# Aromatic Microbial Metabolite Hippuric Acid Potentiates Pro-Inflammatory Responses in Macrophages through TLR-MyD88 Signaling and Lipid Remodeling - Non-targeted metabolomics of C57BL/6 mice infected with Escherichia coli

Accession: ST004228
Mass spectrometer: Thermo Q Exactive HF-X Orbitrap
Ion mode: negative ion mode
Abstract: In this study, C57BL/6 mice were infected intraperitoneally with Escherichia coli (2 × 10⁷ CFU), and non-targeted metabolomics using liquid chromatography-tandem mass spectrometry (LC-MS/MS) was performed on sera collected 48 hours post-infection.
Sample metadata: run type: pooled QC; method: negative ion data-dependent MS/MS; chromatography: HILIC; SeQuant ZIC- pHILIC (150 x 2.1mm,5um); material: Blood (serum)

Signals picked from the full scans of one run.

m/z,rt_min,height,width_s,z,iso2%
91.022,8.78,6.3e6,10,-,-
93.035,8.78,5.5e6,4,-,-
125.018,8.78,3.8e6,7,1,4
85.029,8.78,2.9e6,6,-,-
202.072,8.78,1.2e6,9,1,-
383.100,8.78,1.0e6,17,1,-
228.081,8.78,7.9e5,10,-,-
99.009,8.78,6.6e5,31,-,-
124.019,8.78,4.1e5,5,-,-
310.115,8.80,9.5e5,9,-,-
369.110,8.80,6.3e5,13,1,-
98.007,8.80,5.1e5,8,-,-
101.061,8.84,4.2e6,26,-,-
547.169,8.84,3.0e6,13,1,6
546.173,8.84,7.3e5,13,-,-
267.072,8.84,5.3e5,9,-,-
112.052,8.85,7.6e5,11,-,-
92.047,8.85,4.3e5,10,-,-
143.108,8.86,3.9e6,8,-,-
87.045,8.86,3.1e6,21,-,-
283.114,8.86,2.1e6,9,1,-
309.109,8.86,9.3e5,8,-,-
445.083,8.86,6.6e5,12,-,-
341.150,8.86,6.5e5,12,-,-
138.020,8.88,4.5e6,7,-,-
119.976,8.88,8.3e5,22,-,-
147.030,8.89,3.6e6,8,1,-
129.019,8.89,2.4e6,13,-,-
283.030,8.89,1.2e6,11,1,-
379.069,8.89,4.1e5,8,-,-
117.929,8.91,2.3e6,9,-,-
361.007,8.91,2.0e6,8,1,8
96.970,8.91,2.0e6,17,-,-
288.076,8.91,1.0e6,7,1,-
108.012,8.91,8.9e5,8,-,-
360.011,8.91,4.1e5,9,-,-
191.020,8.92,3.7e6,21,1,-
73.029,8.92,2.1e6,9,-,-
174.957,8.92,1.7e6,11,-,-
145.051,8.92,5.4e5,7,-,-
111.009,8.92,4.9e5,19,-,-
209.030,8.94,7.2e5,23,1,-
195.906,8.95,2.9e6,4,1,2
166.018,8.95,8.6e5,4,1,-
138.020,8.97,4.7e6,7,-,-
143.108,8.97,3.8e6,8,-,-
157.123,8.97,3.6e6,7,-,-
286.060,8.97,2.9e6,9,1,4
192.911,8.97,8.8e5,9,-,-
272.883,8.98,4.4e6,6,-,-
128.035,8.98,1.1e6,11,-,-
216.854,8.98,9.4e5,8,-,-
273.883,8.98,7.9e5,8,-,-
350.861,8.98,5.5e5,7,-,-
228.945,8.98,4.5e5,7,-,-
235.954,8.98,4.2e5,10,-,-
175.025,8.99,7.9e5,13,-,-
325.125,8.99,7.0e5,11,-,-
105.989,9.01,2.8e6,9,-,-
115.921,9.01,2.3e6,3,-,-
710.818,9.01,1.2e6,10,2,-
473.542,9.01,5.0e5,11,3,-
99.045,9.01,3.9e5,17,-,-
217.083,9.02,1.3e6,9,1,-
161.914,9.02,7.4e5,25,-,-
286.003,9.02,7.0e5,11,-,-
132.923,9.02,6.8e5,3,-,-
84.009,9.04,2.5e6,17,-,-
117.929,9.04,1.3e6,18,-,-
145.051,9.04,4.7e5,3,-,-
91.022,9.05,5.7e6,8,-,-
324.094,9.05,4.0e6,8,1,1
157.123,9.05,3.6e6,3,-,-
129.092,9.05,1.9e6,39,-,-
124.040,9.05,9.2e5,89,1,-
306.077,9.05,4.0e5,13,-,-
127.051,9.07,6.4e6,4,-,-
138.020,9.07,4.6e6,3,-,-
188.056,9.07,3.5e6,4,-,-
73.029,9.07,2.0e6,8,-,-
145.065,9.07,1.3e6,9,-,-
71.014,9.07,4.3e5,17,-,-
132.923,9.08,1.1e6,9,-,-
147.043,9.08,7.2e5,3,-,-
356.150,9.08,6.3e5,10,1,-
319.027,9.08,5.9e5,12,-,-
145.052,9.08,4.5e5,8,-,-
340.067,9.08,4.2e5,9,-,-
115.921,9.09,4.8e6,9,-,-
313.113,9.09,3.2e6,9,1,-
152.060,9.09,2.7e6,3,-,-
182.987,9.09,1.7e6,6,1,-
96.970,9.09,1.7e6,15,-,-
145.066,9.09,1.1e6,5,-,-
145.047,9.09,5.3e5,7,-,-
125.036,9.09,3.9e5,9,-,-
188.056,9.11,4.7e6,5,1,-
291.131,9.11,1.9e6,7,1,-
174.957,9.11,1.9e6,12,-,-
244.987,9.11,1.8e6,10,-,-
101.072,9.11,7.0e5,8,-,-
208.058,9.11,5.8e5,9,-,-
128.035,9.12,6.1e6,9,1,-
93.035,9.12,5.5e6,23,-,-
200.997,9.12,1.7e6,10,1,-
263.009,9.12,1.2e6,9,-,-
167.044,9.12,8.8e5,15,-,-
75.009,9.12,8.8e5,51,-,-
76.970,9.12,8.7e5,11,-,-
493.120,9.12,5.4e5,9,-,-
131.001,9.12,5.0e5,9,-,-
100.934,9.12,4.7e5,11,-,-
115.076,9.14,3.9e6,6,-,-
219.176,9.14,3.9e6,23,-,-
144.555,9.14,6.0e5,7,-,-
145.572,9.14,6.0e5,7,-,-
143.108,9.15,4.0e6,9,-,-
105.989,9.15,2.5e6,7,-,-
147.049,9.15,2.4e6,8,1,-
314.097,9.15,1.0e6,7,1,-
99.926,9.15,4.3e5,24,-,-
116.921,9.15,4.1e5,11,-,-
152.060,9.17,6.0e6,7,-,-
147.043,9.17,4.2e6,8,1,-
157.123,9.17,3.6e6,20,-,-
102.056,9.17,3.1e6,9,1,-
151.063,9.17,1.8e6,8,-,-
80.975,9.17,1.0e6,11,-,-
131.046,9.18,8.8e5,3,-,-
315.081,9.18,3.8e5,6,-,-
121.029,9.19,3.2e6,19,-,-
245.971,9.19,1.8e6,7,1,-
183.971,9.19,8.6e5,8,-,-
201.981,9.19,4.8e5,8,1,-
146.059,9.19,4.6e5,5,-,-
93.035,9.21,5.5e6,3,-,-
138.020,9.21,4.6e6,12,-,-
101.061,9.21,4.1e6,19,-,-
143.108,9.21,4.1e6,8,-,-
173.057,9.21,8.4e5,8,-,-
247.094,9.21,7.1e5,8,-,-
155.035,9.21,5.8e5,8,-,-
105.989,9.22,2.8e6,18,-,-
174.957,9.22,1.7e6,11,-,-
78.959,9.22,9.1e5,4,-,-
235.954,9.24,4.8e5,7,-,-
131.046,9.25,4.2e6,4,-,-
89.024,9.25,1.5e6,5,-,-
91.022,9.28,6.0e6,4,-,-
194.879,9.28,1.9e6,4,-,-
76.970,9.28,9.1e5,18,-,-
78.959,9.30,5.8e6,4,-,-
93.035,9.30,5.5e6,15,-,-
115.076,9.30,4.0e6,4,-,-
158.952,9.30,3.7e6,4,-,-
222.924,9.30,2.9e6,4,-,-
174.041,9.30,2.2e6,4,-,-
236.930,9.30,2.0e6,15,-,-
89.024,9.30,1.4e6,4,-,-
260.024,9.30,6.7e5,11,1,-
340.903,9.30,4.1e5,13,-,-
160.062,9.31,2.2e6,4,-,-
162.889,9.31,1.4e6,5,-,-
91.022,9.33,5.5e6,4,-,-
143.970,9.33,7.8e5,12,-,-
162.957,9.34,4.7e6,6,-,-
158.952,9.34,4.4e6,8,-,-
222.924,9.34,3.7e6,5,-,-
204.913,9.34,9.3e5,8,-,-
280.825,9.34,5.8e5,8,1,-
286.895,9.34,4.9e5,7,-,-
194.879,9.35,2.5e6,8,-,-
282.890,9.35,1.1e6,8,-,-
182.898,9.35,9.0e5,11,1,-
322.849,9.35,5.6e5,7,1,-
174.041,9.37,5.7e6,6,1,-
258.877,9.37,5.5e6,12,-,-
143.108,9.37,3.9e6,4,-,-
181.900,9.37,3.8e6,11,1,2
178.906,9.37,1.7e6,11,-,-
162.889,9.37,1.6e6,6,-,-
240.867,9.37,9.1e5,11,-,-
184.939,9.37,9.0e5,9,-,-
259.877,9.37,7.0e5,11,1,-
160.062,9.38,5.7e6,6,1,-
115.076,9.38,3.8e6,10,-,-
214.049,9.38,2.4e6,8,1,-
89.024,9.38,1.4e6,20,-,-
336.855,9.38,1.3e6,12,1,-
121.029,9.40,2.9e6,4,-,-
147.030,9.40,2.1e6,13,-,-
131.035,9.40,1.6e6,4,-,-
104.035,9.40,1.5e6,3,-,-
103.004,9.40,1.3e6,5,-,-
115.040,9.40,1.3e6,8,-,-
314.907,9.40,3.8e5,15,-,-
143.108,9.41,3.9e6,7,-,-
160.033,9.41,6.6e5,10,1,-
174.041,9.43,5.7e6,6,1,-
74.025,9.43,1.0e6,3,-,-
